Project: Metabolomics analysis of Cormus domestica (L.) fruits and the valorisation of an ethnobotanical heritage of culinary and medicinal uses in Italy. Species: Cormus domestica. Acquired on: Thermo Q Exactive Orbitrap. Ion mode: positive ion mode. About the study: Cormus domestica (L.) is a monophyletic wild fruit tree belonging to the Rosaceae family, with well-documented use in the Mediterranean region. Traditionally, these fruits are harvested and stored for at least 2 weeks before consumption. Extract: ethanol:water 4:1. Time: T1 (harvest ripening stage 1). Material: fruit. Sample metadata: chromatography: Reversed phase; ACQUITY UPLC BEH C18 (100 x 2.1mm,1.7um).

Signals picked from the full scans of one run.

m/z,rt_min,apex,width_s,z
119.0188,3.07,1.9e6,126,-
209.0893,3.07,1.1e6,6,-
143.1065,3.08,1.1e6,13,-
183.0986,3.08,3.6e6,6,-
141.0908,3.11,6.2e6,5,1
123.0803,3.11,2.1e6,8,1
325.0916,3.12,6.1e6,7,1
365.0840,3.12,4.1e6,13,1
223.0938,3.12,4.0e6,6,1
224.1279,3.12,1.1e6,6,-
246.1698,3.13,3.6e6,6,1
183.1019,3.13,2.1e6,3,-
253.1520,3.13,3.1e6,4,1
231.1701,3.14,2.1e6,8,1
125.0596,3.14,1.8e6,6,-
272.1967,3.14,1.4e6,3,1
116.9858,3.15,8.5e6,4,-
127.0752,3.15,1.3e6,9,-
232.1541,3.16,5.1e6,6,1
109.0647,3.16,2.9e6,6,1
367.1497,3.16,2.6e6,6,1
158.9629,3.16,1.7e6,203,-
225.0521,3.16,1.1e6,5,-
204.1229,3.16,5.5e6,5,1
187.0966,3.16,1.7e6,5,-
168.0654,3.16,1.0e6,6,-
179.0673,3.17,2.7e6,5,1
116.9858,3.18,8.7e6,4,-
183.0987,3.18,1.2e6,5,-
226.1911,3.19,1.7e6,4,1
159.0915,3.19,1.5e6,5,-
102.0912,3.19,5.0e6,4,1
143.0337,3.20,2.3e6,20,-
144.0806,3.20,1.1e6,5,-
118.0650,3.20,1.1e6,5,-
227.0788,3.21,3.0e6,5,-
146.0599,3.21,2.1e6,5,-
243.0473,3.21,2.0e6,5,1
157.0494,3.21,9.7e5,7,-
132.0806,3.21,9.7e5,5,-
241.1043,3.23,1.1e6,11,-
309.0943,3.24,1.3e6,5,-
383.0946,3.25,2.1e6,6,1
140.0680,3.25,2.0e6,38,-
147.0439,3.26,1.1e6,6,-
165.0545,3.26,1.7e6,5,1
101.0960,3.26,1.1e6,5,-
157.0833,3.27,4.3e6,5,1
83.0854,3.27,2.3e6,5,1
116.9858,3.27,9.0e6,2,-
135.1014,3.27,1.3e6,5,-
198.0816,3.31,1.2e6,5,-
133.0646,3.31,2.6e6,6,1
220.1541,3.31,1.6e6,5,-
115.0753,3.32,2.1e6,6,1
157.0859,3.32,2.0e6,5,1
116.9858,3.33,1.0e7,4,-
163.1327,3.34,7.0e6,7,1
236.1643,3.35,4.1e6,5,1
471.1471,3.35,1.2e6,3,1
145.1222,3.36,1.0e7,7,1
116.9858,3.37,9.8e6,3,-
109.1011,3.37,8.3e6,6,1
134.9963,3.37,4.3e6,28,-
229.1044,3.37,1.2e6,5,-
231.1701,3.39,2.6e6,5,1
301.1257,3.40,1.9e6,5,1
347.1675,3.40,1.6e6,7,-
136.0732,3.41,4.2e6,4,1
141.0884,3.41,1.1e6,4,-
83.0854,3.42,2.4e6,4,-
101.0960,3.42,1.0e6,4,-
353.1204,3.42,1.2e6,6,1
251.0888,3.44,1.6e6,5,1
181.0832,3.45,1.8e6,5,-
165.0545,3.48,1.2e6,3,-
116.9858,3.49,9.9e6,3,-
179.0702,3.50,4.5e6,5,1
119.0490,3.50,2.1e6,5,1
213.0730,3.51,1.6e6,4,-
699.1895,3.51,9.9e5,3,1
323.1100,3.51,5.3e6,4,1
303.1413,3.51,3.1e6,4,1
318.1546,3.51,1.7e6,5,1
125.0596,3.52,1.5e6,5,-
195.0989,3.52,1.5e6,4,-
275.1100,3.53,1.9e6,5,-
367.0997,3.53,2.2e6,5,1
345.1178,3.53,1.8e6,5,1
261.1307,3.54,3.7e6,5,1
239.1487,3.54,1.9e6,5,1
171.0651,3.55,2.2e6,4,1
193.0469,3.55,1.4e6,4,-
377.0840,3.56,2.9e6,4,1
355.1022,3.56,1.3e6,4,1
116.9858,3.57,1.0e7,4,-
541.1526,3.59,2.9e6,5,1
536.1971,3.59,1.4e6,5,1
229.1545,3.59,1.3e6,11,-
177.0545,3.59,1.1e6,5,-
337.1256,3.59,5.1e6,4,1
125.0388,3.59,3.3e6,203,-
141.0908,3.59,1.7e6,6,-
232.1542,3.60,9.7e6,4,1
204.1230,3.60,8.6e6,4,1
143.0338,3.60,2.1e6,16,1
123.0803,3.60,1.6e6,5,-
109.0647,3.60,3.0e6,5,1
187.0965,3.60,1.7e6,4,1
225.0521,3.60,1.3e6,4,-
332.1703,3.61,1.4e6,4,1
127.0752,3.62,1.9e6,4,-
163.9765,3.62,8.1e6,181,1
173.0811,3.64,2.5e6,4,1
190.1072,3.64,1.3e6,4,-
195.0625,3.64,5.9e6,3,1
155.0701,3.64,2.1e6,4,1
446.1780,3.65,1.9e6,3,1
173.0286,3.66,4.3e6,189,-
421.1677,3.66,2.0e6,4,-
361.1103,3.66,1.1e6,4,-
305.0655,3.67,8.2e6,5,1
287.0548,3.67,1.9e6,5,1
357.2858,3.68,4.8e6,5,1
489.1001,3.68,3.9e6,4,1
145.0858,3.68,2.4e6,4,-
309.0944,3.68,1.9e6,4,1
609.1600,3.68,1.6e6,5,1
231.1701,3.69,3.8e6,4,1
365.0841,3.69,4.1e6,10,-
167.0675,3.69,3.0e6,3,1
127.0752,3.69,3.0e6,6,1
251.0888,3.69,2.0e6,4,1
134.9963,3.70,4.3e6,2,-
239.0887,3.71,1.5e6,9,1
243.1702,3.71,3.8e6,6,1
259.1651,3.71,1.2e6,4,-
281.1471,3.72,3.0e6,4,1
265.1522,3.72,5.6e6,6,1
297.1784,3.72,3.6e6,6,1
171.0652,3.72,1.3e6,5,-
379.0997,3.73,1.2e6,4,1
195.0654,3.73,1.9e6,6,1
347.1311,3.74,1.7e6,3,1
259.1151,3.75,2.7e6,3,1
323.0736,3.76,3.2e6,3,1
346.1494,3.76,1.1e6,4,-
377.0841,3.77,9.6e6,4,1
294.1787,3.77,6.0e6,4,1
134.9963,3.77,4.4e6,48,-
123.0439,3.77,2.8e6,5,1
272.1967,3.77,1.8e6,4,1
233.0782,3.77,1.4e6,3,-
353.1204,3.77,1.3e6,4,-
303.1413,3.77,2.7e6,4,1
181.0495,3.77,2.1e6,4,1
579.1494,3.79,7.5e6,4,1
141.0884,3.80,3.8e6,3,1
83.0854,3.80,3.0e6,3,1
601.1313,3.80,1.2e6,4,1
127.0752,3.80,1.3e6,4,-
129.0521,3.81,5.4e6,177,-
351.1048,3.82,5.2e6,4,1
435.1834,3.83,1.2e6,4,1
225.0730,3.83,2.6e6,4,1
127.0752,3.83,2.0e6,2,-
143.0337,3.84,1.9e6,4,-
156.0806,3.84,1.2e6,5,-
198.1097,3.84,9.7e5,3,-
195.0624,3.85,2.0e6,3,-
199.0574,3.85,1.3e6,4,-
269.0994,3.85,1.2e6,3,1
173.0808,3.85,1.0e6,3,-
220.1541,3.86,5.1e6,4,1
155.0702,3.86,1.5e6,4,-
157.0858,3.86,3.9e6,3,1
115.0753,3.86,3.0e6,4,-
317.1355,3.86,2.0e6,4,1
571.1631,3.86,1.7e6,4,1
97.0647,3.86,1.3e6,4,-
213.0521,3.86,1.2e6,3,-
371.1674,3.86,1.1e6,2,-
323.1100,3.87,4.6e6,4,1
367.0997,3.87,3.5e6,3,1
127.0752,3.87,2.2e6,4,-
362.1441,3.87,2.0e6,3,1
265.1045,3.87,1.9e6,9,1
209.1534,3.87,1.4e6,4,1
369.1178,3.88,9.4e6,4,1
391.0997,3.88,5.7e6,4,1
99.0803,3.88,1.4e6,11,-
211.0938,3.89,8.4e6,3,1
281.1358,3.89,2.4e6,6,1
181.0830,3.89,1.5e6,5,-
206.1385,3.89,1.0e6,3,-
235.0939,3.90,6.7e6,3,1
213.1123,3.90,2.4e6,3,1
258.1699,3.90,1.8e6,3,1
143.0337,3.90,1.9e6,5,-
225.1094,3.91,2.7e6,10,1
